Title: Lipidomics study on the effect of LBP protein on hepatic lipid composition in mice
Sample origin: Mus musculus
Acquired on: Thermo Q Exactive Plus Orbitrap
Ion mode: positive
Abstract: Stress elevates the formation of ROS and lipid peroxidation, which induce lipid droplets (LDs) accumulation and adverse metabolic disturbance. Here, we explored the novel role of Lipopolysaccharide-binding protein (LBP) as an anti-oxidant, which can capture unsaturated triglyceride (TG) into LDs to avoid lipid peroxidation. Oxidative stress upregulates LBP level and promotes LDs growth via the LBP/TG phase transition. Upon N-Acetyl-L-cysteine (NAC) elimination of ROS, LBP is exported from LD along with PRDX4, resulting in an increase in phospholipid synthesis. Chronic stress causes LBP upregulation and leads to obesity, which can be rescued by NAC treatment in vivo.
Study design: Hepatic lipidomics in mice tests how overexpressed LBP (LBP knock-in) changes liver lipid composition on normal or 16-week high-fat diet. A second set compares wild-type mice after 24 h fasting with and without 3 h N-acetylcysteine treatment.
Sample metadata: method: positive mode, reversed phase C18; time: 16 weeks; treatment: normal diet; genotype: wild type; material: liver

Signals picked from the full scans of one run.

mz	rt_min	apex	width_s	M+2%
530.4081	10.53	9.5e4	339	-
283.1549	10.53	9.3e4	11	-
283.2836	10.53	9.0e4	10	-
902.8208	10.56	1.2e6	10	-
904.8355	10.56	9.7e5	8	-
855.6642	10.56	9.3e5	7	-
733.6258	10.56	8.2e5	5	-
769.4776	10.56	7.3e5	4	-
788.0314	10.56	6.7e5	13	-
587.4731	10.56	5.7e5	28	-
852.5094	10.56	5.4e5	8	-
809.6548	10.56	5.3e5	5	-
1558.5891	10.56	5.2e5	5	-
301.5442	10.56	4.5e5	5	-
314.2700	10.56	3.6e5	408	-
822.4751	10.56	3.4e5	7	-
1193.7898	10.56	2.8e5	5	-
1182.7995	10.56	2.4e5	5	-
243.1602	10.56	2.2e5	55	-
928.8334	10.56	2.0e5	8	-
1194.2910	10.56	1.9e5	5	-
632.5312	10.56	1.6e5	18	-
898.7393	10.56	1.5e5	10	-
312.2264	10.56	1.3e5	42	-
237.1495	10.56	1.3e5	8	-
299.1864	10.56	1.2e5	12	-
260.1504	10.56	1.0e5	12	-
331.2855	10.56	1.0e5	58	-
351.2545	10.56	9.5e4	14	-
289.1807	10.56	8.9e4	11	-
820.6243	10.58	1.4e6	7	-
1580.0672	10.58	1.3e6	7	55
816.5532	10.58	6.9e5	8	-
862.6366	10.58	5.7e5	9	-
1512.1037	10.58	2.6e5	5	-
328.2586	10.58	2.4e5	122	-
875.4946	10.58	2.3e5	8	-
519.4111	10.58	2.3e5	7	-
270.2156	10.58	2.2e5	387	-
474.3812	10.58	2.2e5	102	-
290.1610	10.58	2.1e5	144	-
483.3702	10.58	1.9e5	8	-
568.5681	10.58	1.6e5	8	-
249.2222	10.58	1.5e5	10	-
225.1496	10.58	1.3e5	11	-
235.1702	10.58	1.2e5	12	-
880.5093	10.60	6.9e5	10	-
1602.0505	10.60	4.4e5	7	-
890.4646	10.60	4.2e5	8	-
881.5149	10.60	3.3e5	10	-
828.4952	10.60	2.2e5	7	-
907.7758	10.60	2.2e5	21	-
818.6063	10.60	2.2e5	7	-
281.2123	10.60	2.1e5	375	-
910.4875	10.60	1.9e5	8	-
942.4786	10.60	1.8e5	8	-
858.5152	10.60	1.7e5	8	-
344.2442	10.60	1.1e5	23	-
264.1968	10.60	1.0e5	8	-
573.9028	10.60	9.7e4	8	-
718.5784	10.62	7.9e5	7	-
948.4969	10.62	2.5e5	8	-
748.5891	10.65	1.3e6	7	11
822.6384	10.65	4.0e5	9	-
662.5754	10.65	2.9e5	7	-
876.5756	10.65	2.5e5	5	-
617.5173	10.65	2.4e5	6	-
774.9320	10.67	5.6e5	5	-
609.4556	10.67	3.9e5	8	-
874.5765	10.67	2.8e5	7	-
707.4939	10.67	1.8e5	11	-
885.7913	10.67	9.8e4	39	-
983.2817	10.67	8.6e4	36	-
1499.9376	10.69	6.0e5	7	37
970.5777	10.69	2.8e5	6	-
508.5841	10.69	2.8e5	8	-
896.5720	10.69	2.3e5	6	-
771.6414	10.69	2.2e5	5	-
892.5608	10.69	1.9e5	7	-
287.2422	10.69	1.2e5	32	-
540.4498	10.69	8.4e4	5	-
255.1238	10.69	8.3e4	39	-
203.1516	10.72	8.2e5	7	-
835.1042	10.72	6.2e5	6	-
203.1577	10.72	5.5e5	7	-
745.6236	10.72	4.9e5	6	-
871.6704	10.72	4.5e5	7	-
203.4024	10.72	4.4e5	7	-
203.4085	10.72	2.7e5	10	-
1167.7323	10.72	2.1e5	6	-
208.6471	10.72	1.9e5	7	-
919.5804	10.72	1.5e5	8	-
214.1812	10.72	1.1e5	35	-
520.5842	10.72	1.1e5	11	-
297.1708	10.72	9.1e4	42	-
1473.9200	10.74	9.0e5	7	48
794.6100	10.74	5.9e5	6	-
835.2863	10.74	2.7e5	9	-
747.9258	10.74	2.2e5	8	-
269.2484	10.74	1.8e5	16	-
468.3921	10.74	1.2e5	39	-
858.7634	10.74	1.1e5	36	-
1494.8471	10.74	1.1e5	6	-
1440.8966	10.74	8.3e4	5	-
277.1809	10.74	7.5e4	18	-
315.2544	10.74	7.4e4	37	-
798.5442	10.76	6.7e5	7	-
761.9245	10.76	4.6e5	8	-
603.5378	10.76	4.3e5	7	-
782.5118	10.76	3.9e5	5	-
1133.6983	10.76	2.9e5	5	-
850.4939	10.76	2.5e5	7	-
845.6763	10.76	2.5e5	5	-
772.5843	10.76	2.4e5	11	-
828.5100	10.76	2.1e5	7	-
866.4641	10.76	1.7e5	5	-
307.1915	10.76	1.7e5	374	-
755.9121	10.76	1.6e5	5	-
1253.8147	10.76	1.2e5	8	-
219.1388	10.76	7.8e4	14	-
742.5762	10.78	1.2e6	7	-
846.6020	10.78	8.6e5	7	14
822.6019	10.78	7.6e5	7	-
856.5087	10.78	4.1e5	8	-
540.5375	10.78	3.7e5	5	-
562.5193	10.78	3.1e5	5	-
924.4965	10.78	1.7e5	7	-
864.5735	10.78	1.6e5	11	-
918.4795	10.78	1.2e5	5	-
804.4953	10.78	1.0e5	5	-
537.5380	10.78	8.7e4	7	-
371.3172	10.78	7.5e4	29	-
902.8200	10.80	1.4e6	7	-
848.7731	10.80	1.1e6	5	-
872.7745	10.80	1.0e6	5	-
900.8047	10.80	9.9e5	8	-
806.5726	10.80	9.8e5	7	-
850.7883	10.80	7.8e5	7	-
452.4845	10.80	7.1e5	7	-
852.8041	10.80	6.6e5	7	-
881.7605	10.80	5.8e5	51	-
898.7892	10.80	5.4e5	8	-
905.8383	10.80	4.4e5	7	-
846.7578	10.80	4.3e5	8	-
897.7344	10.80	3.7e5	7	-
880.7492	10.80	3.2e5	29	-
895.7180	10.80	2.9e5	15	-
853.7300	10.80	2.0e5	43	-
877.7327	10.80	1.5e5	43	-
903.7451	10.80	1.2e5	33	-
906.7649	10.80	9.2e4	18	-
1263.8359	10.80	8.5e4	5	-
221.1182	10.80	8.3e4	42	-
280.1637	10.80	8.0e4	36	-
556.4447	10.80	7.7e4	31	-
225.2223	10.80	7.5e4	28	-
768.5923	10.85	8.6e5	8	-
613.4845	10.85	1.5e5	6	-
800.5597	10.85	1.0e5	12	-
476.3607	10.85	1.0e5	118	-
488.3611	10.88	8.9e4	25	-
832.2443	10.88	7.5e4	29	-
658.5447	10.90	1.3e6	6	27
679.4742	10.90	8.8e5	6	-
508.5845	10.90	7.6e5	7	-
1072.3144	10.90	7.0e5	6	101
848.7744	10.90	5.1e5	6	-
872.7749	10.90	4.8e5	6	-
900.8054	10.90	4.6e5	6	-
681.4886	10.92	2.7e5	8	-
366.8665	10.92	7.6e4	23	-
689.5159	10.94	1.4e6	8	12
796.6260	10.94	1.1e6	7	13
684.5604	10.94	9.2e5	8	19
705.4899	10.94	5.6e5	7	-
778.5768	10.94	3.9e5	17	-
804.5556	10.94	3.0e5	8	-
822.6412	10.94	1.8e5	6	-
826.5367	10.94	1.4e5	6	-
424.8987	10.94	1.3e5	27	-
818.6085	10.94	1.3e5	6	-
452.3968	10.94	9.2e4	32	-
772.6250	10.97	4.0e5	8	-
754.5790	10.97	2.6e5	6	-
350.2557	10.97	9.6e4	29	-
246.2440	10.97	7.4e4	18	-
816.5551	10.99	6.5e5	7	-
838.5395	10.99	2.9e5	6	-
221.1547	10.99	9.2e4	114	-
822.6026	11.01	7.3e5	7	-
888.6525	11.01	1.6e5	6	-
890.5896	11.01	1.6e5	6	-
780.5921	11.01	1.3e5	6	-
436.3443	11.01	9.0e4	21	-
228.2697	11.01	8.0e4	28	-
860.6185	11.04	4.2e5	7	-
452.4847	11.04	3.6e5	7	-
884.6182	11.04	3.1e5	7	-
661.4693	11.04	7.4e4	18	-
814.5368	11.06	6.8e5	7	-
